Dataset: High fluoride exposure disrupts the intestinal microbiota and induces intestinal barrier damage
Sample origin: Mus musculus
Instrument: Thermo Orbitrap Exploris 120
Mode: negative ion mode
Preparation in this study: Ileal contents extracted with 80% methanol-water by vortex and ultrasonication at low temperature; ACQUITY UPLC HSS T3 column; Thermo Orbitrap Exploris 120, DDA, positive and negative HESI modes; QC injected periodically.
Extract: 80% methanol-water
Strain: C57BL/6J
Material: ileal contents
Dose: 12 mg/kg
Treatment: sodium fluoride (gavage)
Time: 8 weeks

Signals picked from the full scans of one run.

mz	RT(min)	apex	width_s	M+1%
187.0375	0.63	5.9e5	2	-
334.0950	0.63	5.8e5	3	-
700.0259	0.63	5.7e5	2	-
191.9856	0.63	4.6e5	6	-
378.0636	0.63	4.2e5	3	-
189.0878	0.63	3.9e5	4	-
467.1256	0.63	3.3e5	2	-
189.9885	0.64	1.2e6	4	-
449.9976	0.64	1.1e6	3	-
630.1199	0.64	1.1e6	1	-
596.9945	0.64	1.1e6	2	-
219.0981	0.64	1.1e6	3	-
309.0161	0.64	9.8e5	3	-
379.0810	0.64	8.7e5	3	-
507.1493	0.64	6.9e5	3	-
167.8363	0.64	6.0e5	3	-
260.0883	0.64	5.8e5	5	-
652.1017	0.64	5.7e5	1	-
271.9876	0.64	5.2e5	3	-
260.9797	0.64	5.2e5	3	-
131.0347	0.64	5.1e5	103	-
199.0189	0.64	4.9e5	6	-
436.1117	0.64	4.6e5	3	-
493.9617	0.64	4.5e5	3	-
188.9973	0.64	4.1e5	3	-
380.0896	0.64	3.5e5	3	-
185.9587	0.64	3.4e5	2	-
755.1338	0.64	3.3e5	1	-
195.0506	0.64	2.6e6	4	-
82.9718	0.64	2.6e6	5	-
505.1050	0.64	2.1e6	2	-
274.1038	0.64	1.9e6	3	14
433.1125	0.64	1.5e6	3	17
575.0123	0.64	1.4e6	2	-
130.0619	0.64	1.3e6	2	-
136.0071	0.64	1.3e6	4	-
88.0402	0.64	1.0e6	4	-
527.0878	0.64	8.7e5	1	-
217.9298	0.64	8.0e5	4	-
169.8338	0.64	7.0e5	3	-
229.0118	0.64	6.6e5	3	-
328.0813	0.64	5.2e5	3	-
581.0671	0.64	5.1e5	1	-
411.9825	0.64	5.0e5	3	-
538.1434	0.64	4.9e5	3	-
171.8310	0.64	4.4e5	2	-
225.9861	0.64	3.9e5	4	-
340.0308	0.64	3.8e5	4	-
434.0211	0.64	3.8e5	2	-
722.0077	0.64	3.7e5	2	-
577.0087	0.64	3.6e5	3	-
134.8649	0.65	2.7e6	4	-
200.9677	0.65	1.4e6	3	-
344.0742	0.65	1.1e6	2	-
451.1216	0.65	9.1e5	3	-
166.0385	0.65	8.7e5	2	-
122.9754	0.65	8.5e5	1	-
293.0300	0.65	7.0e5	3	-
471.9798	0.65	6.4e5	3	-
418.0433	0.65	6.3e5	3	-
306.9675	0.65	6.3e5	4	-
233.9071	0.65	5.5e5	3	-
452.1188	0.65	4.5e5	2	-
213.9844	0.65	4.2e5	3	-
209.0808	0.65	4.1e5	4	-
453.1192	0.65	3.7e5	2	-
198.8080	0.65	2.4e6	6	-
196.8110	0.65	2.0e6	4	-
324.9832	0.65	1.6e6	3	-
539.1376	0.65	1.4e6	3	20
347.0741	0.65	1.2e6	3	-
259.0126	0.65	8.6e5	4	-
267.0716	0.65	7.5e5	2	-
346.0810	0.65	7.2e5	3	-
140.9861	0.65	7.1e5	3	-
155.9792	0.65	7.0e5	2	-
138.9704	0.65	6.7e5	4	-
362.9397	0.65	6.5e5	3	-
152.0020	0.65	5.7e5	3	-
227.9587	0.65	5.5e5	3	-
258.9818	0.65	5.4e5	3	-
420.1082	0.65	5.2e5	4	-
300.0390	0.65	5.2e5	8	-
322.9451	0.65	5.0e5	4	-
302.0063	0.65	4.9e5	2	-
274.0596	0.65	4.5e5	3	-
211.0356	0.65	4.3e5	2	-
252.0178	0.65	4.3e5	9	-
308.9645	0.65	4.1e5	4	-
163.8393	0.65	4.0e5	3	-
305.0540	0.65	3.7e5	3	-
402.9407	0.65	3.6e5	5	-
293.0807	0.66	2.6e6	2	15
317.0639	0.66	2.0e6	3	12
345.0964	0.66	1.9e6	3	-
418.1112	0.66	1.4e6	3	-
136.8628	0.66	1.3e6	3	-
196.0724	0.66	1.1e6	2	-
203.7987	0.66	1.1e6	4	-
418.0946	0.66	9.8e5	2	-
378.1065	0.66	9.2e5	2	-
628.1753	0.66	9.0e5	4	-
201.0167	0.66	8.5e5	4	-
282.0507	0.66	7.7e5	2	-
78.9188	0.66	7.5e5	7	-
129.0190	0.66	5.9e5	3	-
406.1014	0.66	5.4e5	4	-
212.0227	0.66	4.6e5	4	-
219.9779	0.66	4.5e5	4	-
202.9683	0.66	4.5e5	4	-
349.0708	0.66	4.3e5	3	-
197.0122	0.66	4.1e5	3	-
237.0611	0.66	3.4e5	4	-
196.0282	0.66	3.4e5	4	-
356.1190	0.66	3.3e5	1	-
283.0778	0.66	2.8e6	2	-
197.0219	0.66	1.0e6	6	-
242.0513	0.66	8.2e5	2	-
269.0542	0.66	6.9e5	2	-
300.0082	0.66	5.8e5	2	-
407.0949	0.66	5.5e5	6	-
369.1263	0.66	5.4e5	3	-
671.1807	0.66	4.5e5	2	-
250.0057	0.66	4.2e5	3	-
155.0017	0.66	3.6e5	3	-
366.0564	0.66	3.3e5	3	-
257.9274	0.67	1.3e6	8	-
258.0741	0.67	1.2e6	2	-
701.1902	0.67	7.7e5	2	-
191.0193	0.67	6.9e5	4	-
221.0598	0.67	5.9e5	2	-
369.0031	0.67	5.2e5	6	-
509.1269	0.67	5.0e5	2	-
176.8171	0.67	4.9e5	2	-
219.9267	0.67	4.9e5	4	-
257.9149	0.67	4.7e5	3	-
241.9213	0.67	4.7e5	4	-
548.1755	0.67	4.4e5	2	-
189.0626	0.67	4.0e5	2	-
225.0069	0.67	3.8e5	3	-
506.2095	0.67	3.7e5	2	-
293.0534	0.67	3.4e5	2	-
362.9281	0.67	3.4e5	3	-
273.9013	0.67	3.3e5	4	-
262.0568	0.67	3.3e5	3	-
80.9167	0.67	8.9e5	6	-
368.9471	0.67	8.2e5	4	-
178.8149	0.67	7.1e5	3	-
110.8988	0.67	6.0e5	6	-
241.7575	0.67	5.7e5	2	-
525.9593	0.67	5.3e5	3	-
203.9917	0.67	5.2e5	4	-
243.9359	0.67	5.1e5	8	-
249.8797	0.67	4.5e5	4	-
220.0393	0.67	3.9e5	2	-
182.0568	0.67	3.9e5	2	-
150.0227	0.67	3.6e5	1	-
205.8393	0.68	2.2e6	5	-
400.9449	0.68	1.9e6	3	-
459.1380	0.68	1.4e6	2	17
303.1302	0.68	1.3e6	2	-
149.0452	0.68	1.0e6	4	-
215.1034	0.68	8.0e5	2	-
422.9271	0.68	6.6e5	3	-
241.0115	0.68	6.5e5	8	-
332.0653	0.68	5.5e5	3	-
278.0542	0.68	5.5e5	1	-
180.8126	0.68	4.0e5	4	-
428.1440	0.68	4.0e5	1	-
235.9041	0.68	3.7e5	4	-
372.1075	0.68	3.7e5	1	-
243.7547	0.68	3.4e5	2	-
247.0932	0.68	2.0e6	2	-
563.2309	0.68	4.4e5	1	-
209.0663	0.68	4.1e5	4	-
451.1030	0.68	3.7e5	4	-
449.1059	0.69	1.2e6	2	-
166.0176	0.69	6.1e5	3	-
185.0928	0.69	5.1e5	2	-
400.1023	0.69	4.7e5	1	-
361.0898	0.69	3.6e5	4	-
173.0565	0.69	2.2e6	2	-
199.0375	0.69	1.9e6	2	13
231.0983	0.69	1.5e6	1	-
581.1481	0.69	1.1e6	2	-
187.1085	0.69	1.0e6	2	-
186.0185	0.69	1.0e6	1	-
713.1901	0.69	8.5e5	2	-
250.0386	0.69	8.4e5	1	-
245.1138	0.69	8.3e5	1	-
368.0760	0.69	7.9e5	2	-
312.9207	0.69	6.7e5	2	-
845.2323	0.69	5.8e5	2	49
150.0419	0.69	5.8e5	2	-
248.0771	0.69	4.9e5	2	-
229.0826	0.69	4.9e5	2	-
300.0579	0.69	4.8e5	1	-
284.0538	0.69	4.7e5	1	-
342.0966	0.69	4.4e5	1	-
715.1869	0.69	4.3e5	2	-
